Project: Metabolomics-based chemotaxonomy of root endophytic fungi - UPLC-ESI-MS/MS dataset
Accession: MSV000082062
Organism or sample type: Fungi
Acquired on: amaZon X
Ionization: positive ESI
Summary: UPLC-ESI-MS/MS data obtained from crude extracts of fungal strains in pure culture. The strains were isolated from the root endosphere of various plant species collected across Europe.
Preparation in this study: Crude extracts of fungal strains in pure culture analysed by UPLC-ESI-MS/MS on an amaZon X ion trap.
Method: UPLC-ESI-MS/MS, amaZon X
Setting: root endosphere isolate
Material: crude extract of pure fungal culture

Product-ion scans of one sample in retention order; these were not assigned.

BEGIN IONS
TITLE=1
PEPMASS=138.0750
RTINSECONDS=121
121.148 100
END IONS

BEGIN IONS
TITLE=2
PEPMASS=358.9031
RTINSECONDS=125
121.036 14
133.081 5
138.092 5
145.082 3
177.071 3
180.058 100
181.074 3
189.066 4
195.047 5
247.177 2
251.069 3
261.075 2
265.282 2
269.099 2
299.897 2
324.028 2
339.289 6
340.272 2
341.289 55
342.144 3
342.402 3
345.118 2
END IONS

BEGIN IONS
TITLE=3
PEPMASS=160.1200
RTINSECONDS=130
107.957 7
114.935 100
117.897 55
139.910 7
141.949 64
149.948 28
END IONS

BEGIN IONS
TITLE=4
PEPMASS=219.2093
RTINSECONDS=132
159.050 1
160.051 100
161.020 4
175.061 2
176.928 1
177.187 1
180.209 1
196.928 1
201.042 25
202.038 19
END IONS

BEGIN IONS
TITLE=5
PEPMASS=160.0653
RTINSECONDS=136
107.991 17
114.968 14
137.955 2
140.895 5
141.911 100
150.021 13
END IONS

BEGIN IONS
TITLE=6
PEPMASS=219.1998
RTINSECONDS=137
120.021 2
123.022 3
135.929 1
144.022 3
145.053 2
157.022 2
159.021 3
160.035 100
161.007 5
172.178 4
173.045 9
175.022 2
177.126 3
183.085 3
187.178 5
189.068 4
193.947 1
198.846 3
199.084 2
200.983 18
202.012 27
205.083 2
END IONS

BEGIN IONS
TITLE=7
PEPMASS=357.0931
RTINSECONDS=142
133.031 43
134.045 26
145.053 73
163.131 28
177.048 56
188.927 24
189.132 26
207.080 53
221.116 24
251.060 41
251.828 29
263.210 42
265.288 37
269.132 38
288.022 31
310.018 35
329.263 23
331.803 34
337.000 31
338.350 30
338.880 29
339.222 100
END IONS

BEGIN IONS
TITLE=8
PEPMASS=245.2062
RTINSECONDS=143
105.003 5
120.091 100
121.022 6
124.978 11
132.053 8
135.147 4
155.018 4
172.002 5
182.209 4
182.959 5
186.991 5
187.220 5
200.131 9
202.928 4
208.960 4
215.084 4
217.094 56
225.079 4
226.140 12
227.037 7
227.978 5
242.903 6
END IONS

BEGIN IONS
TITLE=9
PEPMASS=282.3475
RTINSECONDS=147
100.087 2
109.149 2
125.135 1
136.048 100
137.068 7
147.027 21
147.927 1
149.113 4
151.081 1
165.066 2
177.029 2
191.059 1
219.210 2
238.935 1
245.203 2
247.206 7
262.932 2
263.237 8
264.137 5
265.149 12
266.146 2
END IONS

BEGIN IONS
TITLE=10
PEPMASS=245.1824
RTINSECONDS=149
120.069 52
131.053 7
154.053 17
168.966 7
175.197 10
178.178 11
181.053 8
185.935 18
186.232 24
187.095 9
199.091 19
200.034 27
203.155 12
208.084 12
214.004 11
215.109 17
217.064 100
225.035 7
226.062 18
226.240 18
227.043 19
228.107 10
END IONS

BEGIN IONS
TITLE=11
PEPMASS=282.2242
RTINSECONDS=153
135.069 3
136.030 100
137.074 9
147.018 15
177.146 3
179.154 3
183.147 2
187.058 2
198.179 2
239.022 2
244.074 2
245.057 2
247.197 8
248.145 2
249.001 3
255.077 3
255.711 2
261.970 3
263.179 12
264.092 3
265.198 13
266.110 2
END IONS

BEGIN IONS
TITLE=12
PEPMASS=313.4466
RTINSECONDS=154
109.141 53
116.935 18
123.143 40
133.035 54
137.067 39
144.991 38
163.006 18
207.043 20
221.116 45
225.022 19
239.104 32
251.966 18
252.268 20
253.957 39
257.168 77
267.988 21
268.976 37
276.122 25
294.116 19
295.086 100
296.132 31
311.212 29
END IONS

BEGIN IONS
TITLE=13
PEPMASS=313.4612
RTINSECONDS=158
103.084 60
109.116 92
123.024 89
133.068 96
137.046 43
145.101 91
146.147 55
150.135 46
151.082 56
176.950 53
207.122 58
230.897 47
239.064 97
244.053 76
251.141 95
253.096 51
257.184 100
267.847 48
268.114 53
269.003 54
293.994 72
296.264 61
END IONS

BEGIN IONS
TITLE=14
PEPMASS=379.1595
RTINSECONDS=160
193.928 22
195.052 31
197.102 29
253.121 78
253.928 25
255.209 33
262.084 100
290.272 20
293.093 25
318.974 32
325.015 20
333.151 42
334.170 33
335.178 24
339.129 29
342.898 81
343.191 25
345.179 24
359.246 44
361.046 46
376.115 30
376.899 22
END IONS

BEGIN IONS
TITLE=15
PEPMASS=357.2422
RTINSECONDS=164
133.037 100
145.025 37
177.042 45
189.022 53
195.135 23
207.134 31
216.054 34
251.060 37
263.229 22
265.174 23
269.046 26
297.961 35
312.060 38
313.139 37
314.149 20
316.084 19
319.990 19
321.104 18
333.055 28
337.202 32
338.056 44
339.211 55
END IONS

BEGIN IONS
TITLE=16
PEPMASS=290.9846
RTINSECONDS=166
114.033 13
134.140 8
164.054 7
165.068 7
177.973 100
181.026 9
185.865 6
191.171 7
192.975 8
206.009 14
211.014 8
218.959 7
232.027 44
234.993 7
240.095 19
242.868 7
249.036 19
258.117 9
269.053 6
271.019 33
272.048 26
273.087 24
END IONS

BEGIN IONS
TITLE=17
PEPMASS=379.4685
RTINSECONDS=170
124.141 28
226.033 27
233.160 25
234.741 54
239.022 35
269.337 63
295.120 29
305.097 29
306.804 30
307.273 35
320.304 25
328.121 31
334.045 76
337.834 37
341.893 33
342.799 25
352.866 27
356.915 29
360.105 100
361.985 100
366.710 32
377.716 26
END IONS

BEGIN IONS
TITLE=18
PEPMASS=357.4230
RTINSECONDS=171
133.076 100
144.994 55
163.024 39
171.101 18
195.084 21
207.052 52
215.009 16
228.022 12
247.094 13
251.052 50
269.095 20
295.221 21
297.953 14
311.012 12
311.904 20
312.135 13
313.130 39
338.088 17
339.260 43
340.112 20
341.076 29
343.083 12
END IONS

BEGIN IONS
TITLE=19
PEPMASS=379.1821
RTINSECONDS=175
185.080 58
190.022 30
252.058 50
262.008 40
268.036 48
297.959 31
302.178 37
303.867 34
334.134 100
336.964 32
341.274 48
341.806 41
342.911 29
343.947 35
355.134 41
359.066 32
360.014 68
360.786 35
361.099 46
362.098 46
363.147 34
376.117 32
END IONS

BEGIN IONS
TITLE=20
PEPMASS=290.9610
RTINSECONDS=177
114.129 37
148.928 18
177.985 100
206.041 36
208.969 15
211.051 79
225.000 16
227.075 25
231.033 26
232.041 76
234.990 15
241.100 31
244.242 15
245.008 18
249.054 20
259.116 25
261.140 37
262.270 15
271.070 95
272.061 50
273.155 61
275.840 16
END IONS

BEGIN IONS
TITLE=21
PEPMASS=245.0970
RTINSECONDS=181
114.074 5
115.147 6
120.042 100
123.085 10
145.146 6
158.989 7
163.116 6
166.990 17
171.022 8
175.116 14
180.147 22
186.200 30
202.086 10
202.803 9
207.053 5
213.146 5
215.031 15
217.110 77
223.240 5
225.047 17
226.077 12
226.933 22
END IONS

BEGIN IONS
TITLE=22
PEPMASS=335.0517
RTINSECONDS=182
151.050 34
210.063 50
212.053 46
215.915 42
231.866 40
249.965 34
268.866 39
290.012 69
291.178 33
299.053 44
299.827 40
308.709 34
314.339 43
314.871 44
315.108 100
315.990 51
317.027 76
317.183 36
318.123 55
323.116 41
329.020 34
333.282 40
END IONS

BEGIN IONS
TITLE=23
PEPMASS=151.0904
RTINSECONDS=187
107.048 4
109.082 1
121.091 100
122.146 3
130.998 16
131.865 3
148.900 1
END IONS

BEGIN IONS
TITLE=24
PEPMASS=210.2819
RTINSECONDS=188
119.105 2
151.032 100
152.046 5
166.069 1
166.994 1
168.049 46
191.143 1
191.874 2
193.045 14
END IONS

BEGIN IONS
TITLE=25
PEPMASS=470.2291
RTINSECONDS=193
149.115 44
285.972 44
287.031 33
287.351 43
304.010 100
305.667 53
308.994 33
309.178 34
322.064 59
322.845 52
323.082 42
323.735 37
326.680 46
329.257 48
329.742 47
330.107 36
371.073 61
389.169 59
407.076 53
423.105 65
425.098 61
452.020 50
END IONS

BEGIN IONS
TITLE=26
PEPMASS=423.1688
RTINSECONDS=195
149.083 5
313.367 6
322.052 11
325.008 6
329.075 15
330.031 56
331.066 15
349.117 9
358.129 6
360.043 15
361.104 17
362.060 7
375.994 5
378.102 11
379.103 8
385.950 8
394.066 5
403.102 16
404.035 100
404.476 4
405.025 36
405.985 5
END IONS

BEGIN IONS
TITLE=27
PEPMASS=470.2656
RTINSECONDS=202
232.022 34
241.019 37
263.052 76
287.039 40
297.129 35
303.857 79
306.280 39
306.973 52
321.655 56
322.019 53
349.085 50
389.170 37
399.073 46
407.973 37
408.171 38
423.103 50
425.112 100
434.115 36
451.014 76
451.496 36
451.929 43
468.128 34
END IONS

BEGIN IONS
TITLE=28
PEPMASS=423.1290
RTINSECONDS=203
135.972 22
282.081 25
297.998 24
331.081 32
333.003 26
337.055 24
362.121 24
372.898 23
376.429 42
377.079 23
379.125 65
380.144 24
385.050 36
393.029 22
402.992 63
403.915 39
404.173 95
404.872 28
405.190 100
406.154 47
412.941 26
416.678 23
END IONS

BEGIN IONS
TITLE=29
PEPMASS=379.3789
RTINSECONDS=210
132.994 25
137.053 28
148.971 37
194.055 40
214.807 35
219.959 23
304.990 33
307.766 25
315.035 78
329.084 28
332.168 34
333.017 36
335.120 23
338.162 23
341.960 31
342.965 23
351.116 29
356.986 35
358.882 69
360.116 100
360.929 47
361.991 27
END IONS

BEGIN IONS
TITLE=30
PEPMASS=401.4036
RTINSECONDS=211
133.064 100
134.057 5
145.049 47
151.122 8
163.072 19
171.079 7
177.049 36
189.029 38
195.079 36
207.035 39
215.080 31
221.113 5
232.998 5
239.143 14
251.102 55
295.104 39
313.081 57
314.173 11
339.123 11
357.154 51
383.119 12
384.120 5
END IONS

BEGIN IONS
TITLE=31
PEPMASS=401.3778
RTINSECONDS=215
127.080 8
133.078 100
145.065 52
151.132 7
163.104 15
171.064 8
177.117 50
189.049 41
195.086 28
207.096 39
215.022 21
221.033 7
239.064 18
251.109 51
295.093 50
313.147 52
314.107 6
339.064 9
357.167 49
358.163 11
383.143 15
384.146 6
END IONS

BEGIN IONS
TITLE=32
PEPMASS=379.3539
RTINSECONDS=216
136.116 43
147.147 32
151.116 31
159.171 48
210.835 33
239.866 29
252.145 49
262.121 49
314.997 32
317.135 53
329.991 29
332.001 34
333.868 41
335.050 31
335.234 33
358.151 58
359.191 55
359.885 33
360.161 49
361.107 100
368.678 42
377.185 50
END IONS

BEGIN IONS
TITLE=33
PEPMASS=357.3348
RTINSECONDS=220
100.868 4
101.047 5
133.075 100
134.113 5
145.038 57
146.024 4
163.027 7
171.094 7
177.068 28
189.018 34
195.094 31
207.023 17
215.104 8
251.104 52
252.097 5
269.051 22
295.155 19
313.140 28
314.292 4
321.909 5
338.102 8
339.085 11
END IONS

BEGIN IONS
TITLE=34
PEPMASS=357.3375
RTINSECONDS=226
133.086 100
145.079 48
171.008 10
177.032 14
188.824 11
189.081 33
195.007 29
206.891 18
207.078 12
215.035 29
239.096 7
250.022 8
251.078 80
252.089 9
265.834 7
268.890 12
269.169 13
283.205 10
295.188 13
313.117 22
338.051 14
339.180 12
END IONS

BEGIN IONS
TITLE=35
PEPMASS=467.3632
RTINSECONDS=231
210.084 7
281.938 12
284.085 11
317.200 11
324.022 9
362.040 13
377.180 10
379.055 7
386.772 10
392.084 8
397.179 10
401.710 9
402.923 11
421.666 8
423.129 100
424.116 12
425.022 7
440.074 7
448.262 27
449.137 13
449.991 16
450.217 19
END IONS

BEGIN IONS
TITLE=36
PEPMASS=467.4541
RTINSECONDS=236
173.022 15
212.052 5
258.897 5
261.209 10
302.991 7
306.993 27
317.095 24
325.209 16
334.987 10
336.959 6
348.054 14
361.233 15
379.128 32
392.272 6
405.200 18
422.670 7
423.158 100
423.380 36
424.185 61
432.241 14
448.113 20
449.284 47
END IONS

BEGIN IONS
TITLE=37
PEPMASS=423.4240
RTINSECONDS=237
247.928 16
249.084 10
273.116 11
311.959 11
336.172 13
354.153 12
359.987 32
363.991 10
377.957 19
379.141 100
380.172 16
381.272 33
386.053 33
389.339 14
393.272 10
400.741 11
403.397 11
404.028 21
405.046 27
405.212 21
406.085 19
408.193 17
END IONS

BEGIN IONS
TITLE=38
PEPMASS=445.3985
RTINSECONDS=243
133.092 100
145.065 49
163.004 17
171.045 23
177.057 81
189.086 68
195.073 40
206.971 26
215.106 73
221.050 46
239.035 55
251.110 64
283.075 18
295.119 72
339.162 52
357.126 97
358.174 15
383.130 17
401.185 99
402.175 18
426.983 18
427.225 19
END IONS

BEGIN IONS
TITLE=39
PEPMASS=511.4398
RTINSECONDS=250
303.084 8
335.022 16
361.991 11
367.334 8
379.866 16
397.022 17
405.223 32
423.369 10
437.486 11
438.007 27
438.256 8
439.023 26
439.809 15
440.095 36
441.050 12
449.241 15
453.022 12
467.195 100
468.143 16
493.143 17
494.140 8
507.099 18
END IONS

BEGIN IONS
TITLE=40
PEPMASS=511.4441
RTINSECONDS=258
288.867 10
317.170 18
332.991 4
335.084 5
336.959 21
347.240 9
360.990 3
361.179 25
420.273 6
423.210 36
430.957 4
437.054 15
441.083 3
449.073 10
464.928 10
467.188 100
467.402 19
492.152 15
493.149 13
493.303 15
493.991 29
495.178 20
END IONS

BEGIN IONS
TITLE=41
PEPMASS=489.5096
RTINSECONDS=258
145.056 24
177.048 84
178.138 34
188.826 25
189.027 32
195.031 32
215.057 63
216.123 23
221.085 23
233.104 20
239.062 79
251.096 39
252.116 19
283.122 57
295.086 47
327.032 34
339.120 47
359.148 20
383.134 31
401.196 99
445.227 100
446.128 19
END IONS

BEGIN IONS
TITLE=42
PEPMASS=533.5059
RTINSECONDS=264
163.047 15
177.036 75
189.056 18
195.017 24
207.089 13
215.057 39
220.794 18
239.074 43
248.835 14
251.119 35
283.048 29
295.131 59
327.120 33
339.138 57
383.182 55
384.141 13
427.165 29
445.269 100
489.217 93
489.976 14
490.260 16
515.116 14
END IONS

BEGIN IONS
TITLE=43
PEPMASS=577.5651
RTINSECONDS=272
177.060 100
188.984 40
207.116 21
214.921 58
221.117 51
232.913 41
239.101 61
283.036 36
295.116 20
339.096 22
354.221 20
357.142 24
383.099 57
427.273 20
445.171 29
453.866 20
471.104 43
489.194 59
533.223 100
534.117 52
557.899 24
559.200 55
END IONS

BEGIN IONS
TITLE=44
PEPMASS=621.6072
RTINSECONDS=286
176.811 33
177.052 24
189.012 27
215.116 61
221.114 37
239.119 51
283.097 44
295.172 38
327.141 42
339.197 24
371.104 41
383.213 22
401.158 30
427.242 54
458.366 33
489.144 24
515.160 44
527.176 23
533.244 100
577.239 92
587.112 22
603.103 27
END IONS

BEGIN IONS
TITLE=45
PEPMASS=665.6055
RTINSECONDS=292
215.109 48
221.081 27
239.121 63
251.131 26
259.090 33
265.140 39
283.160 62
327.085 44
383.179 41
427.174 55
445.228 22
471.227 34
489.284 19
515.244 50
533.234 56
551.276 52
552.254 20
559.390 22
577.264 76
607.330 64
621.274 100
647.271 25
END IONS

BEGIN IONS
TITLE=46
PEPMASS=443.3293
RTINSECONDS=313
133.102 100
170.039 34
177.089 44
192.088 40
195.067 28
214.071 56
221.060 38
236.062 37
239.090 82
258.065 38
283.057 56
295.091 35
302.210 62
327.142 64
339.155 35
353.044 27
371.141 47
399.137 43
415.164 74
421.210 70
432.736 36
433.214 26
END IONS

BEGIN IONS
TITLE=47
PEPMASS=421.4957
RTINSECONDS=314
133.084 100
145.063 23
148.036 20
177.020 34
192.039 27
214.068 61
236.053 58
239.120 28
251.760 20
258.075 50
265.193 20
283.084 37
327.127 26
371.253 38
377.149 24
383.149 42
386.102 23
399.198 51
402.044 26
403.145 33
405.231 21
411.190 26
END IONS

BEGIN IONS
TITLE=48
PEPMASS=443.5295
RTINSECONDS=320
133.074 96
177.027 100
188.964 30
214.076 80
236.090 71
239.099 33
275.098 39
283.190 46
302.148 40
327.085 59
357.110 26
383.055 45
399.164 48
401.212 31
407.020 30
415.142 41
421.119 37
424.160 57
425.194 85
426.170 48
427.266 47
433.155 33
END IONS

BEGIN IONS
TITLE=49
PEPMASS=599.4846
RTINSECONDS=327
336.036 100
337.035 26
344.988 6
405.200 8
432.115 10
446.116 5
475.961 9
493.183 15
499.712 5
511.190 11
514.357 8
532.106 5
535.152 6
537.223 10
555.239 40
556.221 18
563.177 5
579.893 7
580.729 5
581.086 15
582.120 12
590.804 5
END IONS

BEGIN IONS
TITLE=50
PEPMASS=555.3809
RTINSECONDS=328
290.117 21
300.936 28
388.057 39
389.054 32
405.099 26
424.116 23
449.319 28
467.186 38
468.130 21
469.107 32
479.276 22
492.133 25
511.255 75
512.238 35
517.967 22
518.522 22
535.101 33
535.738 29
536.174 100
537.179 65
538.113 58
539.121 38
END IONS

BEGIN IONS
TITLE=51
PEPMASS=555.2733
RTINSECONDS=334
302.146 12
307.163 13
386.068 15
388.077 100
401.955 10
405.200 8
449.231 11
462.522 8
483.178 8
491.361 10
494.134 10
508.172 14
509.977 9
511.225 41
512.222 11
523.447 14
532.803 8
535.172 8
535.716 10
536.230 29
536.589 8
537.108 22
END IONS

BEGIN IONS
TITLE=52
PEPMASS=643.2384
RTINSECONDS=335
364.126 3
440.127 1
458.215 2
460.088 2
474.142 1
475.005 1
476.125 2
486.079 8
487.135 3
488.125 13
488.565 1
489.069 5
504.141 5
505.090 2
506.062 2
555.154 1
599.315 2
623.163 100
624.135 50
625.120 18
626.228 4
633.875 1
END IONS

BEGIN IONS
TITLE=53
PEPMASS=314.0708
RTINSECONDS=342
145.003 16
177.004 100
178.018 11
END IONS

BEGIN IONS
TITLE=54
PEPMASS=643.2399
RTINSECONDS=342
259.060 9
336.092 7
354.167 13
438.210 7
450.070 12
461.300 9
487.056 8
488.086 6
501.158 25
537.197 21
556.260 7
557.331 10
599.287 29
600.243 14
606.141 10
607.053 6
614.204 10
623.219 54
624.144 100
625.192 63
626.098 19
641.277 10
END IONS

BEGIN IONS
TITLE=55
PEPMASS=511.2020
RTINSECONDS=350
171.927 19
241.272 22
290.008 18
312.242 23
347.156 25
361.126 34
363.239 16
379.082 18
401.459 16
416.147 17
423.186 19
452.121 23
466.811 16
467.170 100
469.111 32
480.105 19
492.055 61
492.293 52
493.091 45
493.296 18
494.080 25
509.267 18
END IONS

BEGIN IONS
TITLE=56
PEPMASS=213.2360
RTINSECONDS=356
111.038 70
113.146 29
124.923 3
139.053 26
140.022 14
149.022 32
151.174 67
153.083 16
162.991 18
167.110 100
168.990 21
END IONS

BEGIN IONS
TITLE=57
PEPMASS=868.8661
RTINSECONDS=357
380.333 6
396.264 10
398.326 57
399.333 9
560.289 5
561.424 5
704.434 7
705.447 10
706.437 100
707.433 30
708.485 10
720.486 4
722.442 98
723.390 38
723.560 7
724.359 11
850.487 80
851.511 35
852.487 11
863.481 13
864.451 5
866.486 72
END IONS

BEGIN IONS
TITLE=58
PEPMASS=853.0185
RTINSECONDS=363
366.292 4
380.344 3
381.282 2
398.272 20
399.258 6
400.301 2
413.335 2
546.210 1
560.364 5
560.515 2
706.398 100
707.405 55
708.420 12
850.585 1
END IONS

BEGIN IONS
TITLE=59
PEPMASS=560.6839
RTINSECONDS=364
159.174 4
226.115 4
253.053 5
253.252 2
366.394 7
367.198 16
368.240 4
380.240 15
380.403 5
380.669 1
381.382 6
382.334 1
384.153 3
384.307 1
385.146 1
398.282 100
399.222 32
399.383 3
469.240 1
528.304 3
533.492 2
545.459 1
END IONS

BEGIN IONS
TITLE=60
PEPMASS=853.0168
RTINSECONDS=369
380.320 3
398.327 22
399.318 6
400.365 1
560.365 3
561.449 2
706.426 100
707.385 51
708.432 10
END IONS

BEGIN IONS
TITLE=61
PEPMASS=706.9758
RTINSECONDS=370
366.343 2
380.332 11
381.320 3
398.317 48
399.327 19
400.274 2
560.359 100
561.322 39
562.354 6
574.251 1
705.430 1
END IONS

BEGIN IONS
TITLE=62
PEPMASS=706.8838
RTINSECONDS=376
366.268 2
380.287 11
382.315 1
398.304 47
399.317 14
400.210 1
546.296 1
560.370 100
561.363 39
562.341 6
587.334 1
671.293 1
688.372 5
689.357 1
704.389 2
END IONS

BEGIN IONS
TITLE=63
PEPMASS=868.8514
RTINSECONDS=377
380.281 6
398.320 37
399.268 11
412.303 2
560.425 7
561.400 3
688.710 2
706.429 100
707.417 53
708.385 13
709.472 2
722.415 100
723.445 44
724.518 7
804.014 2
806.140 2
848.367 4
850.540 7
851.348 7
852.448 2
863.409 2
866.490 7
END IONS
